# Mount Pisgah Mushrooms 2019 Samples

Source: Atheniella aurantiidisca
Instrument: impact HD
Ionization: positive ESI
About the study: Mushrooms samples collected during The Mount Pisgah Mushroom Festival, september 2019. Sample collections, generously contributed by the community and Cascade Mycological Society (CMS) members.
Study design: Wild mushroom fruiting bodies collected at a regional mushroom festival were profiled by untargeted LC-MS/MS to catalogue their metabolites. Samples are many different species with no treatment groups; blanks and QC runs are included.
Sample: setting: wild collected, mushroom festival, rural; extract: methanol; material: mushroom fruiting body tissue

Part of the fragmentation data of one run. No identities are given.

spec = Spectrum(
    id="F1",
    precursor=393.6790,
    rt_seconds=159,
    mz_array=[70.0310, 86.0646, 102.0257, 120.0544, 130.0242, 130.0633, 136.0499, 147.0534, 147.0894, 151.0152, 159.0616, 166.0613, 171.0539, 201.1040, 217.0619, 229.1358, 231.0900, 237.1032, 262.1523, 282.0925, 289.0494, 391.1799],
    intensity_array=[23, 54, 26, 50, 100, 22, 71, 40, 22, 22, 26, 24, 22, 27, 47, 24, 22, 22, 33, 29, 27, 32]
)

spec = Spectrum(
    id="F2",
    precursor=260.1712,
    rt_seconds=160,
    mz_array=[84.0494, 84.9965, 91.0249, 95.0205, 95.0548, 109.0368, 110.0401, 111.0163, 135.0553, 144.0775, 145.0754, 149.0715, 156.0560, 158.0371, 159.0458, 176.0504, 183.0759, 191.0849, 201.0899, 242.1022, 258.1689, 260.1682],
    intensity_array=[5, 100, 5, 6, 8, 4, 5, 5, 5, 12, 5, 5, 6, 14, 11, 4, 5, 6, 11, 13, 5, 9]
)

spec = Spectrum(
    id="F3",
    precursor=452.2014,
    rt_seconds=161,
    mz_array=[99.0255, 127.0239, 130.0237, 145.0363, 153.0423, 177.0117, 181.0398, 195.0233, 199.0519, 256.0774, 278.1978, 279.2015, 296.2095, 450.2192],
    intensity_array=[21, 5, 18, 56, 9, 13, 10, 5, 18, 7, 100, 17, 10, 17]
)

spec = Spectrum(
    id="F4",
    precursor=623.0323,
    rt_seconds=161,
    mz_array=[289.9294, 331.9411, 351.9493, 393.9621, 395.9568, 413.9715, 415.9652, 455.9814, 457.9796, 475.9896, 477.9857, 540.0039, 541.0061, 558.0135, 623.0319],
    intensity_array=[5, 9, 8, 17, 4, 11, 12, 15, 6, 19, 33, 84, 9, 26, 100]
)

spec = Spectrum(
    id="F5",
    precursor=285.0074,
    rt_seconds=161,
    mz_array=[65.0041, 92.0188, 93.0218, 108.0157, 109.0185, 110.0322, 129.9904, 155.9877, 156.9905],
    intensity_array=[5, 83, 5, 100, 6, 6, 10, 87, 6]
)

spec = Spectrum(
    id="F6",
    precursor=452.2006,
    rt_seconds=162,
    mz_array=[84.0119, 99.0255, 127.0244, 130.0238, 136.0134, 145.0363, 146.0388, 153.0425, 177.0115, 177.9959, 181.0398, 195.0231, 199.0517, 211.0540, 220.1178, 256.0768, 274.0888, 278.1978, 279.2004, 288.0514, 296.2088, 450.2180],
    intensity_array=[6, 34, 10, 44, 5, 100, 8, 21, 35, 12, 17, 12, 36, 6, 7, 12, 7, 38, 6, 6, 5, 7]
)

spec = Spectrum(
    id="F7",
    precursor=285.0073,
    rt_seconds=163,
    mz_array=[65.0044, 92.0186, 93.0216, 108.0157, 109.0194, 110.0316, 129.9904, 155.9880, 156.9907],
    intensity_array=[5, 74, 5, 100, 6, 7, 12, 79, 5]
)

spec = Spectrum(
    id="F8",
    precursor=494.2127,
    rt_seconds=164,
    mz_array=[107.0569, 109.0721, 115.9888, 133.0753, 143.9866, 151.0878, 161.9990, 163.0015, 163.9960, 169.1001, 179.0280, 227.0928, 244.1199, 245.1045, 246.1073, 262.1318, 345.1381, 348.1364, 365.1648, 419.1771, 494.2128],
    intensity_array=[4, 5, 17, 16, 21, 26, 100, 7, 5, 29, 4, 12, 5, 30, 4, 5, 6, 13, 14, 16, 5]
)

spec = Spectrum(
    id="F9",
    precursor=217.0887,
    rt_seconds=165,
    mz_array=[83.0173, 93.0389, 95.0553, 99.0139, 101.0307, 111.0156, 113.0318, 119.0578, 127.0485, 129.0265, 137.0329, 137.0706, 155.0467, 156.0506, 173.0588, 217.0885],
    intensity_array=[36, 5, 4, 8, 17, 57, 18, 10, 14, 5, 5, 5, 100, 8, 42, 8]
)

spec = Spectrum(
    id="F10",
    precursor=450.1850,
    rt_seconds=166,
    mz_array=[84.0125, 91.9855, 99.0259, 127.0234, 130.0237, 131.0201, 145.0360, 153.0422, 159.0616, 159.9825, 177.0112, 177.9957, 181.0402, 195.0236, 199.0511, 217.0885, 231.0261, 239.0729, 256.0780, 274.0876, 288.0515, 306.0622],
    intensity_array=[8, 7, 42, 11, 89, 15, 100, 29, 7, 10, 99, 29, 18, 28, 47, 21, 9, 38, 9, 7, 15, 11]
)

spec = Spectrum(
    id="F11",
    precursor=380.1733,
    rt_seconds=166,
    mz_array=[112.0475, 136.0505, 146.0356, 154.0630, 160.0528, 165.0321, 182.0600, 189.0708, 202.1035, 203.1073, 219.1313, 223.0895, 226.1056, 231.0847, 232.0884, 248.1127, 249.1159, 261.0724, 265.1404, 269.0988, 289.1417, 335.1496],
    intensity_array=[15, 37, 24, 9, 9, 19, 25, 53, 100, 14, 9, 8, 9, 75, 11, 73, 11, 9, 24, 8, 20, 10]
)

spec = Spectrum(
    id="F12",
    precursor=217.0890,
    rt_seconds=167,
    mz_array=[83.0172, 91.0238, 99.0141, 101.0307, 111.0155, 113.0320, 118.0365, 127.0480, 137.0353, 155.0467, 156.0493, 173.0597, 217.0890],
    intensity_array=[42, 4, 6, 15, 63, 17, 5, 17, 9, 100, 6, 38, 8]
)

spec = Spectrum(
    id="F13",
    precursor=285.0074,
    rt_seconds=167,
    mz_array=[92.0187, 108.0158, 109.0186, 110.0314, 129.9903, 155.9879, 156.9912],
    intensity_array=[77, 100, 6, 6, 11, 89, 5]
)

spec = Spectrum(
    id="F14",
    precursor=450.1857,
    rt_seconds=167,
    mz_array=[86.0650, 99.0249, 120.0536, 127.0249, 129.0753, 130.0240, 136.0349, 145.0362, 153.0422, 156.0505, 173.0582, 177.0122, 177.9955, 181.0410, 195.0243, 199.0534, 217.0886, 218.0926, 231.0259, 239.0725, 288.0523, 448.2582],
    intensity_array=[14, 28, 13, 7, 8, 44, 8, 68, 15, 7, 17, 40, 14, 9, 16, 30, 61, 8, 8, 100, 10, 7]
)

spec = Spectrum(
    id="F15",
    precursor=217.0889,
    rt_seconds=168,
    mz_array=[83.0169, 99.0146, 101.0303, 111.0160, 113.0316, 127.0484, 129.0280, 137.0345, 155.0468, 156.0509, 173.0592, 217.0900],
    intensity_array=[38, 8, 17, 74, 21, 16, 5, 5, 100, 5, 43, 9]
)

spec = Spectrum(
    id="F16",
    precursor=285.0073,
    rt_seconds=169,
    mz_array=[92.0189, 93.0222, 108.0159, 109.0195, 110.0314, 129.9903, 155.9881, 156.9902],
    intensity_array=[73, 4, 100, 6, 5, 10, 84, 5]
)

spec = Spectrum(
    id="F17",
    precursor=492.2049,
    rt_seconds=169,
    mz_array=[84.0492, 86.0658, 95.0201, 110.0431, 112.0475, 120.0540, 134.0346, 136.0498, 146.0354, 162.0322, 163.0359, 181.0757, 223.0894, 230.0742, 231.0583, 239.0732, 243.0614, 270.0733, 271.0565, 277.0987, 289.0720, 314.1380],
    intensity_array=[10, 9, 7, 15, 9, 10, 43, 20, 7, 100, 10, 13, 7, 8, 10, 12, 23, 7, 35, 6, 9, 10]
)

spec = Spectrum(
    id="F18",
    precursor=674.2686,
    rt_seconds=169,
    mz_array=[134.0346, 136.0502, 162.0322, 163.0357, 181.0763, 199.0884, 237.0701, 243.0599, 270.0729, 271.0571, 272.0602, 289.0692, 294.0960, 314.1390, 334.1651, 342.1344, 343.1336, 360.1458, 403.1177, 474.1939, 475.1924, 492.2048],
    intensity_array=[12, 7, 100, 10, 9, 8, 6, 6, 6, 70, 13, 17, 16, 8, 6, 23, 6, 12, 15, 16, 6, 16]
)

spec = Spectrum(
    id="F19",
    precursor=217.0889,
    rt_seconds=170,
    mz_array=[83.0172, 91.0233, 95.0543, 99.0148, 101.0302, 105.0401, 111.0160, 113.0317, 123.0530, 127.0488, 129.0303, 135.0545, 137.0340, 155.0468, 156.0495, 173.0586, 174.0605, 217.0889],
    intensity_array=[43, 5, 4, 9, 18, 4, 75, 19, 4, 15, 7, 8, 8, 100, 7, 35, 4, 9]
)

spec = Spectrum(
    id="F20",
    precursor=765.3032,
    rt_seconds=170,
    mz_array=[110.0430, 146.0362, 155.0695, 165.0546, 182.0612, 203.0633, 212.1006, 255.1089, 256.1159, 257.1242, 283.1061, 284.1087, 304.1334, 322.1186, 332.1286, 333.1327, 483.1818, 628.2416, 747.2913, 748.2963, 749.2973, 765.3032],
    intensity_array=[92, 31, 17, 16, 9, 12, 9, 10, 10, 32, 91, 18, 15, 22, 29, 10, 9, 9, 66, 30, 9, 100]
)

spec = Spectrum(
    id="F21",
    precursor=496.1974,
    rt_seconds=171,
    mz_array=[70.0311, 110.0429, 130.0387, 135.0426, 136.0496, 146.0357, 147.0383, 155.0697, 159.0687, 165.0555, 227.0855, 245.0974, 246.1000, 255.1093, 256.1169, 257.1249, 258.1262, 283.1049, 284.1089, 322.1181, 332.1271, 360.1407],
    intensity_array=[31, 55, 11, 16, 13, 27, 6, 6, 5, 8, 9, 100, 13, 6, 7, 30, 6, 36, 6, 9, 6, 18]
)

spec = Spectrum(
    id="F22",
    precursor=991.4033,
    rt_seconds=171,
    mz_array=[110.0428, 146.0365, 245.0974, 246.1002, 257.1243, 283.1050, 302.1003, 332.1307, 408.1687, 447.1606, 451.1845, 469.1970, 492.2032, 584.2279, 610.2283, 719.2955, 747.2921, 748.2914, 973.3909, 974.3924, 988.5314, 991.4015],
    intensity_array=[11, 3, 31, 3, 8, 21, 3, 6, 5, 4, 4, 5, 4, 7, 5, 4, 23, 10, 20, 14, 3, 100]
)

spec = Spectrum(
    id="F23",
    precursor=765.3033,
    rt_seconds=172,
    mz_array=[110.0424, 136.0482, 146.0347, 155.0691, 159.0673, 182.0612, 212.1011, 245.0977, 255.1077, 257.1235, 283.1060, 284.1078, 302.1020, 304.1310, 322.1213, 332.1284, 451.1810, 469.1906, 747.2887, 748.2891, 762.3942, 765.3025],
    intensity_array=[94, 17, 36, 18, 12, 14, 14, 13, 15, 29, 98, 13, 12, 12, 19, 28, 11, 14, 51, 35, 14, 100]
)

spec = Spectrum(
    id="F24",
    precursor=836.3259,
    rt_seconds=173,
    mz_array=[162.0323, 216.1032, 271.0573, 289.0681, 289.1047, 294.0950, 307.1173, 325.1277, 403.1180, 432.1494, 450.1577, 459.1815, 460.2000, 486.1831, 570.2170, 582.2186, 600.2293, 601.2328, 618.2406, 619.2435, 636.2514, 654.2621],
    intensity_array=[76, 22, 88, 22, 19, 61, 28, 26, 76, 21, 20, 23, 19, 19, 44, 41, 79, 23, 100, 37, 55, 24]
)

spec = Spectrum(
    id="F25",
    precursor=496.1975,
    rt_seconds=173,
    mz_array=[70.0306, 86.0659, 110.0430, 120.0542, 129.0769, 130.0384, 136.0499, 146.0361, 190.0674, 197.1070, 211.1244, 229.1393, 239.0826, 245.0975, 246.0977, 257.1256, 261.0731, 283.1036, 360.1380, 493.2093, 494.2110, 494.2660],
    intensity_array=[29, 13, 43, 21, 14, 14, 21, 15, 22, 12, 14, 14, 12, 100, 12, 13, 25, 26, 19, 13, 16, 21]
)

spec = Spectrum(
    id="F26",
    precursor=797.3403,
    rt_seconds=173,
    mz_array=[70.0307, 134.0344, 136.0506, 162.0322, 163.0370, 215.1210, 216.1240, 245.0978, 259.0766, 263.0862, 291.0844, 292.0872, 378.1930, 379.1974, 420.1335, 583.2037, 584.3042, 636.2894],
    intensity_array=[5, 11, 8, 77, 6, 100, 11, 5, 9, 5, 88, 16, 12, 5, 13, 7, 5, 5]
)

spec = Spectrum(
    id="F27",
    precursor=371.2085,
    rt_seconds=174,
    mz_array=[70.0309, 114.0265, 142.0240, 160.0383, 196.1498, 257.0977, 258.0996],
    intensity_array=[17, 6, 6, 17, 24, 100, 8]
)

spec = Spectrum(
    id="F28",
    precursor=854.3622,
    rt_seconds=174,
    mz_array=[136.0499, 193.0759, 215.1209, 216.1247, 219.0590, 220.0618, 259.0777, 264.0736, 291.0847, 348.1094, 349.1120, 378.1942, 477.1577, 478.1591, 640.2290, 641.2267, 854.3595],
    intensity_array=[17, 6, 100, 13, 64, 8, 6, 7, 5, 40, 8, 10, 13, 5, 14, 5, 9]
)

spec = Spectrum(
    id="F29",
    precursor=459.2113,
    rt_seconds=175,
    mz_array=[86.0651, 128.0804, 134.0347, 136.0508, 141.0410, 156.0789, 158.0689, 161.0322, 182.0598, 186.0667, 200.0739, 201.1034, 202.1042, 217.1014, 219.1311, 229.1377, 253.1037, 263.1243, 267.1549, 281.0600, 333.0985, 367.1510],
    intensity_array=[54, 61, 47, 25, 37, 24, 100, 24, 32, 95, 19, 24, 44, 32, 45, 19, 23, 19, 16, 18, 23, 20]
)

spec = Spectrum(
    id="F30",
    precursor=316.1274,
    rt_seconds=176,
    mz_array=[70.0311, 91.0239, 93.0390, 95.0550, 96.0583, 99.0143, 109.0725, 119.0579, 130.0406, 131.0598, 132.0547, 137.0343, 137.0706, 138.0747, 144.0565, 147.0554, 155.0834, 158.0939, 159.0679, 165.0686, 196.9810, 264.0268],
    intensity_array=[9, 15, 17, 78, 10, 8, 50, 44, 8, 9, 33, 10, 100, 8, 12, 9, 17, 20, 35, 23, 14, 10]
)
